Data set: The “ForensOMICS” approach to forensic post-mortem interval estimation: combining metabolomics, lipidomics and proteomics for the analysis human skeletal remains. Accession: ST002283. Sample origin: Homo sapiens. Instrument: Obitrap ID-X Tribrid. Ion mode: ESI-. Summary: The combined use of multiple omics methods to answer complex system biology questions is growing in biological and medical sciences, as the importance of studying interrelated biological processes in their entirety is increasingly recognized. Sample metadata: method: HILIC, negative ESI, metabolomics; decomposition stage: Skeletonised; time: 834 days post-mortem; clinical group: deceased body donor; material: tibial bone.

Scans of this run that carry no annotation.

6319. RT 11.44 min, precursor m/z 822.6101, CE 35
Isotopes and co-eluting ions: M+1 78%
VERY STRONG (> 50 %): 89.9176; 119.9972; 125.1656; 155.9308; 177.0508; 301.8656; 470.3903; 622.9843; 698.7771; 776.7350

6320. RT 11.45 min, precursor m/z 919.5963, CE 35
VERY STRONG (> 50 %): 741.6037
STRONG (20–50 %): 873.6992

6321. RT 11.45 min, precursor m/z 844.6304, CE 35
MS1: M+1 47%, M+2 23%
VERY STRONG (> 50 %): 91.0709; 174.9551; 246.7288; 265.9134; 281.9511; 360.1443

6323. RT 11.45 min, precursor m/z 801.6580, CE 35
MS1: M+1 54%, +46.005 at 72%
VERY STRONG (> 50 %): 114.1445; 114.8691; 146.9050; 214.9335; 519.0920; 537.3179

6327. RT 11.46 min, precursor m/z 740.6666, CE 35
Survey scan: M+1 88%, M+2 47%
VERY STRONG (> 50 %): 98.0397; 164.9127; 313.2647
STRONG (20–50 %): 90.1167

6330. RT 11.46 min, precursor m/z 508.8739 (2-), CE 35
VERY STRONG (> 50 %): 174.9549; 304.9122
STRONG (20–50 %): 173.4084
MEDIUM (5–20 %): 372.8990; 525.8737
WEAK (≤ 5 %): 173.3994; 193.5555; 329.4952; 347.6605; 388.1762

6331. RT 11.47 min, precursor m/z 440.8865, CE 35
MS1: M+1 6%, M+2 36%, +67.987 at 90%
VERY STRONG (> 50 %): 174.9551; 304.9123
STRONG (20–50 %): 146.9603
MEDIUM (5–20 %): 212.8523; 230.1109; 397.4476

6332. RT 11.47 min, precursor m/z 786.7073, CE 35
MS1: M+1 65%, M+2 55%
VERY STRONG (> 50 %): 142.8836; 153.0222; 174.9548; 214.1755; 347.9768; 395.0935; 413.0966; 490.4799; 629.2076; 786.7046

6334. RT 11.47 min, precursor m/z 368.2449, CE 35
VERY STRONG (> 50 %): 224.0762; 324.0916
STRONG (20–50 %): 162.2031; 234.8802; 245.0636; 280.2035; 296.0967; 356.6647

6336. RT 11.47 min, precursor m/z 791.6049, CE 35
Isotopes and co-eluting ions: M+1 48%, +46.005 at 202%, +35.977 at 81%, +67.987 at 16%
VERY STRONG (> 50 %): 655.5488; 745.5998
STRONG (20–50 %): 627.5185
MEDIUM (5–20 %): 190.1458; 191.1148; 308.3291; 313.1397; 417.2526; 566.9490; 699.5554

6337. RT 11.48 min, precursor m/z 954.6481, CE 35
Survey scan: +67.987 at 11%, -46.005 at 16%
VERY STRONG (> 50 %): 910.6451
STRONG (20–50 %): 778.5434; 820.5817
MEDIUM (5–20 %): 244.7345; 273.8073; 642.6986; 776.5494; 777.5387; 892.6204; 916.4153

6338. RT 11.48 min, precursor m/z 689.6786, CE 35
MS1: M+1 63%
VERY STRONG (> 50 %): 689.6784
STRONG (20–50 %): 199.1687; 227.1998; 255.2310; 643.3869
MEDIUM (5–20 %): 143.1254; 311.0373; 363.1820; 553.3353

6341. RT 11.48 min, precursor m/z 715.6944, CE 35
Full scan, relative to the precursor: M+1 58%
VERY STRONG (> 50 %): 715.6996
STRONG (20–50 %): 199.1700; 227.2011
MEDIUM (5–20 %): 101.9203; 273.3365; 277.7939; 558.9189; 582.7620; 668.2079; 708.5763

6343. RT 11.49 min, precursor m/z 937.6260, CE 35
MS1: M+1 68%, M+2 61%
VERY STRONG (> 50 %): 892.6210
MEDIUM (5–20 %): 172.0591; 210.8461; 228.7961; 302.2198; 395.1099; 397.0109; 475.1443; 640.8306; 799.0685

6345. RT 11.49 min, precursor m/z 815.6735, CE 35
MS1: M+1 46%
VERY STRONG (> 50 %): 241.2157
MEDIUM (5–20 %): 208.0760; 242.1664; 247.2933; 270.9254; 357.9799; 369.0585; 532.9962; 625.1431; 634.8986

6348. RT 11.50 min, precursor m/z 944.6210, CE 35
VERY STRONG (> 50 %): 153.8974; 230.8840; 236.1846; 267.8997; 288.1182; 416.4335; 527.7451; 600.6519; 646.4534; 908.6318

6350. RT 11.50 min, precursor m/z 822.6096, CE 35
VERY STRONG (> 50 %): 122.9141; 135.9197; 147.1399; 273.9800; 301.8022; 476.5754; 587.3066; 699.8257; 705.6874

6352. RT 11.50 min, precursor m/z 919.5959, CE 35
VERY STRONG (> 50 %): 741.6038
STRONG (20–50 %): 873.6998

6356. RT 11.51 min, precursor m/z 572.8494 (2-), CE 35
VERY STRONG (> 50 %): 164.9263; 173.4081
STRONG (20–50 %): 173.3988; 174.9548; 232.9135; 300.9005; 368.8880
MEDIUM (5–20 %): 242.9425; 310.9278; 948.8377

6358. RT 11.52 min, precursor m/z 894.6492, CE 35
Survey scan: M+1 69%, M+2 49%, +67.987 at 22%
VERY STRONG (> 50 %): 154.8185; 216.0757; 407.7749; 526.6332; 730.3634; 783.7366; 848.6160
STRONG (20–50 %): 122.9807; 123.9100; 176.9519

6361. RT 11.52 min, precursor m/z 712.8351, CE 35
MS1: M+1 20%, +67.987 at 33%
VERY STRONG (> 50 %): 174.9563; 304.9145
STRONG (20–50 %): 372.9006; 440.8876
MEDIUM (5–20 %): 85.0114; 133.9001; 212.9828; 482.9789; 691.1252

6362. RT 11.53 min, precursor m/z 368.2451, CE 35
VERY STRONG (> 50 %): 224.0761; 296.0970; 324.0912
STRONG (20–50 %): 111.9798; 127.9124; 129.1599; 199.0444; 278.8260; 325.2206; 356.2814

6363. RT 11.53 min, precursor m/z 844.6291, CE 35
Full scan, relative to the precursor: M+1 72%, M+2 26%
VERY STRONG (> 50 %): 188.8996; 189.9273; 217.9058; 261.0297; 295.6916; 371.3291; 717.7034; 730.4879; 755.2250; 759.6047

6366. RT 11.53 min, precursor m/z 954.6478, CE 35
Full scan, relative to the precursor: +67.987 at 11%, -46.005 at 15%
VERY STRONG (> 50 %): 909.6463
STRONG (20–50 %): 777.5429; 819.5809
MEDIUM (5–20 %): 802.5722; 891.6248
WEAK (≤ 5 %): 234.1289; 303.0096; 322.6736; 522.3785; 595.1633

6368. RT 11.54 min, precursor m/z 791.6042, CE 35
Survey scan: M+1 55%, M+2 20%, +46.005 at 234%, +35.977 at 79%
VERY STRONG (> 50 %): 655.5494; 745.5999
STRONG (20–50 %): 627.5181
MEDIUM (5–20 %): 125.8726; 156.0825; 404.2531; 460.2802; 575.5497; 654.9438; 729.5736

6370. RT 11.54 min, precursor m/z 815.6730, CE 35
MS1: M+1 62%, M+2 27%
VERY STRONG (> 50 %): 241.2157; 815.6680
STRONG (20–50 %): 115.9944; 144.8917; 158.0550; 163.8102; 205.9199; 223.9349; 234.1549; 289.0154

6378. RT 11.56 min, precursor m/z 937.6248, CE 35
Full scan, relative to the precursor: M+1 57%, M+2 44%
VERY STRONG (> 50 %): 892.6226
MEDIUM (5–20 %): 122.9955; 127.1520; 148.0853; 153.0297; 173.9054; 285.9755; 760.5249

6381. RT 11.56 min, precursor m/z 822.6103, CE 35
VERY STRONG (> 50 %): 776.7477
STRONG (20–50 %): 89.0190; 103.0585; 166.1644; 205.8454; 216.7928; 265.2158; 294.1920; 569.5756; 774.2679

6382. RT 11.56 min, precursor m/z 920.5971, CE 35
VERY STRONG (> 50 %): 742.6061
STRONG (20–50 %): 874.7018
MEDIUM (5–20 %): 741.6033

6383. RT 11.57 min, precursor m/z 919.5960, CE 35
VERY STRONG (> 50 %): 741.6043
STRONG (20–50 %): 873.7001

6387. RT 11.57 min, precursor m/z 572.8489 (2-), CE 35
VERY STRONG (> 50 %): 173.4029
STRONG (20–50 %): 164.9261; 174.9548
MEDIUM (5–20 %): 173.4123; 232.9130; 242.9422; 300.8999; 368.8883; 480.2933; 526.3354

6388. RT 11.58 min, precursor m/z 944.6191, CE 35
VERY STRONG (> 50 %): 231.9054; 321.9985; 418.4498; 459.8695; 632.2077; 641.1514; 647.0894; 713.2693; 787.5924; 908.6394

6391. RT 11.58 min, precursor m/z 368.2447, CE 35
VERY STRONG (> 50 %): 224.0756; 296.0963; 324.0909
STRONG (20–50 %): 139.9312; 171.9593; 199.0439; 205.9913; 268.0669; 346.8051

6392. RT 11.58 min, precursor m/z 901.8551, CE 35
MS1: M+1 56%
VERY STRONG (> 50 %): 901.8553
STRONG (20–50 %): 367.3571; 533.4894
MEDIUM (5–20 %): 112.9848; 139.0063; 339.3249; 364.3091; 442.2258; 475.7927; 561.5198

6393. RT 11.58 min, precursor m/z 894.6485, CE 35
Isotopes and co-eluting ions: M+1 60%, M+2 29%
VERY STRONG (> 50 %): 156.0040; 171.9243; 185.7739; 235.1776; 238.0902; 245.8585; 302.0088; 369.1437; 409.9228; 607.1382

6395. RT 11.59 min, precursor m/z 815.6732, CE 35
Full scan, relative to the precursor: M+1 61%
VERY STRONG (> 50 %): 149.8218; 166.8090; 173.8232; 197.8763; 254.0154; 350.6819; 361.8995; 363.8210; 419.0617; 456.9067

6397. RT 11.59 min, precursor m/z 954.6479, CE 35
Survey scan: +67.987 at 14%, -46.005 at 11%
VERY STRONG (> 50 %): 909.6459
STRONG (20–50 %): 777.5433; 819.5813
WEAK (≤ 5 %): 679.4944; 810.4754; 891.6309

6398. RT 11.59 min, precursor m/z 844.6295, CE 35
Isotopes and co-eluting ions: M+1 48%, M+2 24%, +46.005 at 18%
VERY STRONG (> 50 %): 144.1554; 150.9156; 172.1645; 196.0017; 209.0901; 222.0712; 486.2847; 583.5323; 655.6248; 780.7422

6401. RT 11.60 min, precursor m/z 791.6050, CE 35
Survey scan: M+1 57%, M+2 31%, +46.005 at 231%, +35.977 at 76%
VERY STRONG (> 50 %): 655.5492; 745.5995
STRONG (20–50 %): 627.5164
MEDIUM (5–20 %): 173.8499; 188.1296; 252.0210; 548.3613; 617.2819; 656.0245; 745.3972

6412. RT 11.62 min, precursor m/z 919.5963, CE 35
VERY STRONG (> 50 %): 741.6038
STRONG (20–50 %): 873.6996

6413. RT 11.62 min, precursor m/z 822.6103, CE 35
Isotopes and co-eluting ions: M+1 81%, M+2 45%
VERY STRONG (> 50 %): 134.8729; 196.9615; 202.0232; 227.1430; 255.1445; 263.0784; 338.3796; 432.2617; 605.0851; 662.1823

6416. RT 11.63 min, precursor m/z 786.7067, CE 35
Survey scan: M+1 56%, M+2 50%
VERY STRONG (> 50 %): 786.7068
STRONG (20–50 %): 123.0335; 128.9789; 143.9200; 160.8573; 174.9548; 362.2808; 406.7665; 579.1345; 763.6887

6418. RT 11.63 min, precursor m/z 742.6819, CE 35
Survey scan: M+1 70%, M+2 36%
VERY STRONG (> 50 %): 98.9663; 135.0083; 146.0071; 176.0020; 184.8179; 229.9513; 315.2966; 404.9206; 425.9274; 696.0568

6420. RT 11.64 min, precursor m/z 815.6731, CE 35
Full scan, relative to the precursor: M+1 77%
VERY STRONG (> 50 %): 122.9513; 159.1878; 228.1215; 239.9717; 257.7874; 268.2263; 446.2815; 447.9983; 559.3019; 563.8467

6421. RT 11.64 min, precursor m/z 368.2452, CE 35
VERY STRONG (> 50 %): 296.0971; 324.0917
STRONG (20–50 %): 111.0018; 155.1517; 183.0493; 224.0768; 256.9225; 314.6847; 316.3325

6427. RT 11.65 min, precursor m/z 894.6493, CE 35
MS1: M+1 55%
VERY STRONG (> 50 %): 145.8178; 173.8278; 266.2511; 318.2165; 552.3594; 641.1004; 642.8184; 776.6583; 850.4446; 868.0939

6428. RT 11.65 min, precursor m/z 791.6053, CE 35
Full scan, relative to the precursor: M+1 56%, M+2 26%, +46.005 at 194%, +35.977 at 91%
VERY STRONG (> 50 %): 655.5494; 745.5993
STRONG (20–50 %): 627.5204
MEDIUM (5–20 %): 290.1773; 338.0497; 363.0309; 454.8414; 567.8508; 656.5420; 745.3995

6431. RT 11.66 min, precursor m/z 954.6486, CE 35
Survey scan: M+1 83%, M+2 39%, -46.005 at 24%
VERY STRONG (> 50 %): 909.6454
STRONG (20–50 %): 777.5429; 819.5806
MEDIUM (5–20 %): 394.1149; 776.5473; 849.5759
WEAK (≤ 5 %): 123.0483; 525.8568

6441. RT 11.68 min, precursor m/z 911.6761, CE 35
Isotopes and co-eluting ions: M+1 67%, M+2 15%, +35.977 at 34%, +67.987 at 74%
VERY STRONG (> 50 %): 110.1306; 123.0119; 166.0460; 171.8771; 201.8963; 236.2128; 247.1203; 362.9826; 577.1169

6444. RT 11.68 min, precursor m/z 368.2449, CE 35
VERY STRONG (> 50 %): 199.0441; 224.0758; 296.0966; 324.0914
STRONG (20–50 %): 70.9873; 79.9768; 186.8784

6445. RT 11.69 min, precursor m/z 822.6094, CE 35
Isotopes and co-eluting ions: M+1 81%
VERY STRONG (> 50 %): 96.0354; 122.9906; 189.9211; 245.8448; 252.9275; 357.7014
STRONG (20–50 %): 88.0661

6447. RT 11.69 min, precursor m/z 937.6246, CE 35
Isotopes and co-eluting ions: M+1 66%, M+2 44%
VERY STRONG (> 50 %): 892.6226
MEDIUM (5–20 %): 130.8524; 149.1107; 170.8082; 298.1187; 344.7343; 499.6097; 611.6367; 713.6901; 760.5278

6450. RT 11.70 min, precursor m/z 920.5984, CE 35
VERY STRONG (> 50 %): 742.6061
STRONG (20–50 %): 741.6036; 874.7013

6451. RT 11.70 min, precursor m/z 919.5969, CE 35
VERY STRONG (> 50 %): 741.6035
STRONG (20–50 %): 873.6990

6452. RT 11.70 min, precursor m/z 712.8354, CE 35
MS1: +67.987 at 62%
VERY STRONG (> 50 %): 174.9561; 304.9145
MEDIUM (5–20 %): 87.0924; 140.0317; 154.1202; 169.1686; 204.9687; 309.8892; 339.1192; 482.8477

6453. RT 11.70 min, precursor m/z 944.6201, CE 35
VERY STRONG (> 50 %): 149.8418; 161.1024; 181.0577; 191.7916; 191.8010; 413.5023; 483.7843; 607.9064; 776.8553; 843.7692

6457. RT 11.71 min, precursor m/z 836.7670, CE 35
VERY STRONG (> 50 %): 700.5593; 790.6085
MEDIUM (5–20 %): 699.5569; 790.7615

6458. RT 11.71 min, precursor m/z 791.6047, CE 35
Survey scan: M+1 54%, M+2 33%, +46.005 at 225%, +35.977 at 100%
VERY STRONG (> 50 %): 655.5490; 745.5982
STRONG (20–50 %): 627.5173; 699.5559
MEDIUM (5–20 %): 302.9153; 356.9103; 402.9195; 613.2971; 641.0162; 661.5340

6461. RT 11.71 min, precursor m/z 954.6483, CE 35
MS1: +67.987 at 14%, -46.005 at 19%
VERY STRONG (> 50 %): 909.6458
STRONG (20–50 %): 777.5436; 819.5811
MEDIUM (5–20 %): 776.5508; 802.5744
WEAK (≤ 5 %): 759.5226; 795.5527; 879.5965

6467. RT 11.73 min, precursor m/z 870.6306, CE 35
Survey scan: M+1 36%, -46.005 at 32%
VERY STRONG (> 50 %): 110.9748; 149.9225; 168.1603; 266.1111; 282.9483; 398.2506; 622.1246; 709.2780; 792.2548; 852.9220
